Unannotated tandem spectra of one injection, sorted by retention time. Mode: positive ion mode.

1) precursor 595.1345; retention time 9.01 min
peaks <- data.frame(mass = c(495.0115, 494.0129, 493.0125, 476.9972, 476.0002, 474.9999, 418.9921, 359.0295, 299.0573, 239.0923, 168.0547, 167.0537, 149.0437, 91.0579),
  i = c(153, 192, 326, 247, 272, 873, 496, 235, 179, 201, 142, 1000, 164, 172))

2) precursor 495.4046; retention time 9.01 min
peaks <- data.frame(mass = c(495.4041, 493.6685, 489.3025, 481.3289, 363.7914, 357.1190, 327.8835, 285.8175, 267.0754, 233.0258, 225.0782, 197.0336, 187.0327, 173.1496),
  i = c(1000, 55, 56, 37, 49, 27, 83, 52, 53, 76, 74, 22, 58, 93))

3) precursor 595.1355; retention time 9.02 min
peaks <- data.frame(mass = c(494.0073, 493.0114, 477.0106, 476.0076, 475.0017, 458.9795, 418.9943, 401.9819, 359.0275, 299.0598, 239.0992, 167.0548, 149.0445, 91.0565),
  i = c(136, 583, 226, 376, 947, 216, 466, 136, 316, 236, 233, 1000, 179, 190))

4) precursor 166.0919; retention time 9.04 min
peaks <- data.frame(mass = c(150.8494, 148.0872, 125.0827, 124.0864),
  i = c(171, 46, 334, 1000))

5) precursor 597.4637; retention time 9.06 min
peaks <- data.frame(mass = c(565.2646, 430.8639, 411.3629, 393.3450, 385.9639, 385.7292, 369.2215, 353.2223, 283.2948, 282.2738, 271.1445, 203.1753, 149.0357, 105.0010),
  i = c(631, 684, 842, 947, 711, 842, 856, 631, 816, 658, 842, 856, 1000, 684))

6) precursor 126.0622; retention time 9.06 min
peaks <- data.frame(mass = c(84.0731),
  i = c(1000))

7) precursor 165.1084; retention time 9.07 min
peaks <- data.frame(mass = c(165.1120, 138.1061, 124.0876, 120.0812, 95.0558),
  i = c(1000, 84, 795, 101, 34))

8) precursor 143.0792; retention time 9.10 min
peaks <- data.frame(mass = c(143.0804, 103.1117, 101.0722, 85.0391),
  i = c(1000, 35, 398, 126))

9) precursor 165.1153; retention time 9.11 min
peaks <- data.frame(mass = c(165.1117, 149.0879, 124.0860, 120.0781, 110.0340, 84.0460),
  i = c(1000, 75, 608, 90, 29, 103))

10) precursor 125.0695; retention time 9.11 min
peaks <- data.frame(mass = c(107.0688),
  i = c(1000))

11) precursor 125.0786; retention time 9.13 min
peaks <- data.frame(mass = c(84.0432),
  i = c(1000))

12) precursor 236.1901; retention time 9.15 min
peaks <- data.frame(mass = c(213.9953, 192.0728, 87.0996, 86.0945),
  i = c(166, 190, 187, 1000))

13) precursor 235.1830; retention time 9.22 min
peaks <- data.frame(mass = c(235.1802, 193.1373, 86.0961),
  i = c(1000, 22, 124))

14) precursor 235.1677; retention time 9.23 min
peaks <- data.frame(mass = c(190.9536, 86.0973),
  i = c(123, 1000))

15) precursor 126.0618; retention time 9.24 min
peaks <- data.frame(mass = c(126.1473, 126.0667, 126.0255, 125.0844),
  i = c(18, 979, 73, 1000))

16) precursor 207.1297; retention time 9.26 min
peaks <- data.frame(mass = c(190.0876, 166.0977, 165.1137, 164.0851, 149.0692, 125.0903, 124.0875),
  i = c(412, 373, 1000, 422, 216, 618, 363))

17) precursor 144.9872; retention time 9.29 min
peaks <- data.frame(mass = c(131.9596, 121.9654, 120.9819, 103.9561, 103.0467, 101.0789, 87.0197, 85.0420),
  i = c(112, 1000, 46, 65, 76, 117, 69, 71))

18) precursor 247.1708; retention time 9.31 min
peaks <- data.frame(mass = c(247.1675, 232.1528, 206.1303, 189.1127, 165.1132, 124.0860, 82.9420),
  i = c(644, 171, 145, 305, 155, 1000, 93))

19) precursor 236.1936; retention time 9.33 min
peaks <- data.frame(mass = c(190.0222, 173.1098, 169.0364, 148.0043, 86.0954),
  i = c(207, 161, 198, 194, 1000))

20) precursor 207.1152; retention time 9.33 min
peaks <- data.frame(mass = c(166.1119, 166.0951, 165.1140, 150.0614, 125.0785),
  i = c(69, 111, 1000, 174, 177))

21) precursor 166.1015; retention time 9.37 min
peaks <- data.frame(mass = c(125.0820, 124.0845, 123.0905),
  i = c(141, 1000, 141))

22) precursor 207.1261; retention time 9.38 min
peaks <- data.frame(mass = c(207.1225, 166.1028, 165.1104, 148.0920, 125.0732, 124.0824, 109.0725),
  i = c(1000, 242, 470, 117, 99, 88, 136))

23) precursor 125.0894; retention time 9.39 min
peaks <- data.frame(mass = c(83.0566),
  i = c(1000))

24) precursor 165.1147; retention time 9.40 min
peaks <- data.frame(mass = c(148.0830, 125.0782, 124.0876, 107.0124, 83.0573),
  i = c(151, 202, 1000, 136, 126))

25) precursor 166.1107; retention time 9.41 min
peaks <- data.frame(mass = c(151.0099, 148.0824, 125.0901, 124.0887, 83.0562),
  i = c(122, 159, 117, 1000, 60))

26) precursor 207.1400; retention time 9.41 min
peaks <- data.frame(mass = c(189.1010, 166.1399, 166.0965, 165.1162, 164.1008, 124.0901),
  i = c(321, 280, 869, 1000, 411, 167))

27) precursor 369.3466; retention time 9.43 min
peaks <- data.frame(mass = c(369.3467, 329.0534, 324.3522, 300.1649, 281.2411, 277.1973, 215.1818, 203.1140, 190.9000, 190.0291, 173.1273, 163.1452, 150.1351, 99.0801),
  i = c(1000, 194, 151, 211, 204, 118, 118, 168, 184, 211, 102, 224, 178, 260))

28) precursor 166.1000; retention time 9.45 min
peaks <- data.frame(mass = c(166.0983, 126.0865, 125.0781, 124.0871, 97.0761, 84.0428),
  i = c(1000, 27, 50, 157, 20, 29))

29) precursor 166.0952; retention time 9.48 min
peaks <- data.frame(mass = c(166.0942, 138.0614, 126.0606, 125.0675, 124.0860),
  i = c(1000, 28, 35, 19, 75))

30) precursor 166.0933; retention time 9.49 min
peaks <- data.frame(mass = c(166.0960, 148.0717, 125.0697, 124.0839),
  i = c(1000, 34, 75, 213))

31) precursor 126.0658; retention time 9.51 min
peaks <- data.frame(mass = c(126.0664, 85.0387),
  i = c(1000, 76))

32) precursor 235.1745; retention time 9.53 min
peaks <- data.frame(mass = c(217.1615, 212.9531, 195.0869, 192.1123, 191.0111, 190.0172, 176.0672, 168.0380, 147.9279, 86.0960),
  i = c(53, 70, 125, 94, 274, 127, 97, 160, 158, 1000))

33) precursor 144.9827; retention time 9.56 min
peaks <- data.frame(mass = c(144.9807, 131.9648, 130.0221, 129.0291, 122.9701, 121.9661, 104.0446, 103.9535),
  i = c(1000, 113, 71, 59, 79, 875, 173, 146))

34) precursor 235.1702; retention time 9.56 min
peaks <- data.frame(mass = c(86.0965),
  i = c(1000))

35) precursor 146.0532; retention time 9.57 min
peaks <- data.frame(mass = c(133.9567, 131.9706, 130.0265, 123.9644, 122.9686, 121.9655, 105.9560, 104.0444, 103.9559, 103.0578),
  i = c(62, 55, 91, 1000, 130, 977, 75, 569, 247, 244))

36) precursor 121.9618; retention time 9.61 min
peaks <- data.frame(mass = c(122.0980, 122.0620, 121.9626),
  i = c(1000, 257, 108))

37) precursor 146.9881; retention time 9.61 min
peaks <- data.frame(mass = c(123.9659, 122.9674, 105.9544),
  i = c(1000, 68, 254))

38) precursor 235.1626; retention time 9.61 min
peaks <- data.frame(mass = c(194.1310, 193.1078, 191.7889, 191.1445, 176.0601, 86.0963),
  i = c(163, 212, 79, 104, 233, 1000))

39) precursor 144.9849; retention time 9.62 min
peaks <- data.frame(mass = c(131.9640, 122.9665, 121.9645, 104.0462, 103.9546),
  i = c(225, 77, 1000, 251, 103))

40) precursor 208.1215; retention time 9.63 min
peaks <- data.frame(mass = c(165.1138, 150.0651, 148.0939, 148.0765, 124.0871, 80.9463),
  i = c(928, 1000, 762, 405, 833, 428))

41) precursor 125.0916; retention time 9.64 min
peaks <- data.frame(mass = c(99.0550),
  i = c(1000))

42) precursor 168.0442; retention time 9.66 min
peaks <- data.frame(mass = c(168.0411, 152.0062, 151.0091, 126.0994, 125.1006, 124.0838, 82.9460),
  i = c(1000, 504, 204, 239, 252, 257, 213))

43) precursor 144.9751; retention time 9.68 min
peaks <- data.frame(mass = c(131.9638, 121.9680, 104.0501, 103.9546, 102.0750),
  i = c(295, 1000, 184, 292, 217))

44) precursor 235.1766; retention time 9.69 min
peaks <- data.frame(mass = c(212.9680, 192.1442, 169.0335, 148.0101, 87.9759, 86.0959),
  i = c(223, 69, 151, 184, 201, 1000))

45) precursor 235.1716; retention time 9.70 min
peaks <- data.frame(mass = c(192.8991, 149.0217, 148.0056, 86.0946),
  i = c(195, 186, 126, 1000))

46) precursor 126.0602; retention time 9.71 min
peaks <- data.frame(mass = c(126.1082, 126.0864, 126.0642, 125.8306, 125.1102, 125.0846, 125.0679),
  i = c(134, 206, 1000, 53, 250, 882, 499))

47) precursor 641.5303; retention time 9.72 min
peaks <- data.frame(mass = c(641.5256, 575.2331, 475.0170, 473.1313, 453.1793, 452.7150, 345.1517, 336.9770, 314.0496, 310.0363, 255.2891, 248.8602, 191.1483, 168.0349),
  i = c(1000, 34, 41, 39, 54, 48, 55, 41, 41, 52, 37, 37, 45, 47))

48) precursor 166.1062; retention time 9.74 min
peaks <- data.frame(mass = c(125.1066, 125.0699, 124.0877, 85.0441),
  i = c(149, 367, 1000, 163))

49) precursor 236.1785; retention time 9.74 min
peaks <- data.frame(mass = c(236.1793, 213.8288, 190.0246, 175.1167, 169.0304, 168.0321, 148.0136, 86.0972),
  i = c(1000, 45, 190, 193, 123, 190, 327, 691))

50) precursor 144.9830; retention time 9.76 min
peaks <- data.frame(mass = c(144.9812, 131.9609, 122.9685, 121.9661, 104.0495),
  i = c(932, 85, 105, 1000, 116))

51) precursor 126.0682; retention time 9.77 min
peaks <- data.frame(mass = c(126.0999, 126.0673, 125.0889, 125.0258),
  i = c(97, 1000, 809, 77))

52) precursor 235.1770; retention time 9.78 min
peaks <- data.frame(mass = c(235.1771, 190.0269, 168.0367, 147.0151, 104.0060, 86.0957),
  i = c(1000, 19, 50, 14, 18, 141))

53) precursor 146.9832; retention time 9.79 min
peaks <- data.frame(mass = c(146.9803, 130.0234, 124.9623, 123.9625, 117.9575, 105.9484, 105.0005, 104.0479),
  i = c(1000, 52, 253, 540, 67, 121, 88, 220))

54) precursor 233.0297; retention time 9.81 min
peaks <- data.frame(mass = c(208.9078, 191.8919, 172.9980, 149.0565, 147.0122, 115.8680, 104.0024),
  i = c(560, 460, 1000, 880, 960, 360, 940))

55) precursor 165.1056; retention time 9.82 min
peaks <- data.frame(mass = c(124.0863, 122.0722),
  i = c(1000, 354))

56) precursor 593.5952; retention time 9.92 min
peaks <- data.frame(mass = c(593.5884, 591.4575, 548.9672, 539.2839, 426.0572, 349.2213, 329.1808, 327.3401, 311.3149, 310.3132, 309.3214, 283.2827, 275.0692, 211.0364),
  i = c(774, 142, 222, 146, 222, 149, 184, 354, 635, 1000, 215, 142, 219, 153))

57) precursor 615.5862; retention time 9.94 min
peaks <- data.frame(mass = c(615.5778, 613.6021, 613.4465, 611.8649, 503.3137, 501.0049, 444.9990, 329.9298, 283.9123, 258.8916, 181.0881, 175.1371, 168.0371, 153.1079),
  i = c(1000, 83, 93, 68, 99, 140, 108, 108, 90, 129, 102, 126, 81, 32))

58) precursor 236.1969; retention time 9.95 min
peaks <- data.frame(mass = c(191.0125, 190.0180, 169.0294, 151.9975, 104.0085, 88.1014, 87.1003, 86.0956),
  i = c(204, 351, 133, 166, 133, 147, 107, 1000))

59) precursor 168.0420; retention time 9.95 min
peaks <- data.frame(mass = c(151.0108, 109.0703, 85.0408),
  i = c(1000, 49, 211))

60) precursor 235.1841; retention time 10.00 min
peaks <- data.frame(mass = c(191.0094, 86.0974),
  i = c(132, 1000))

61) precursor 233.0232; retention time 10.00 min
peaks <- data.frame(mass = c(192.9017, 190.0969, 177.0442, 148.0104, 147.0208, 107.9645, 104.0062, 86.0933),
  i = c(595, 674, 416, 1000, 887, 539, 730, 258))

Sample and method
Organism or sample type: Homo sapiens
Acquired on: maXis
Preparation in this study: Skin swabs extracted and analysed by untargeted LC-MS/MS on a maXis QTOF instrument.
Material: skin swab
Clinical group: psoriasis
Dataset: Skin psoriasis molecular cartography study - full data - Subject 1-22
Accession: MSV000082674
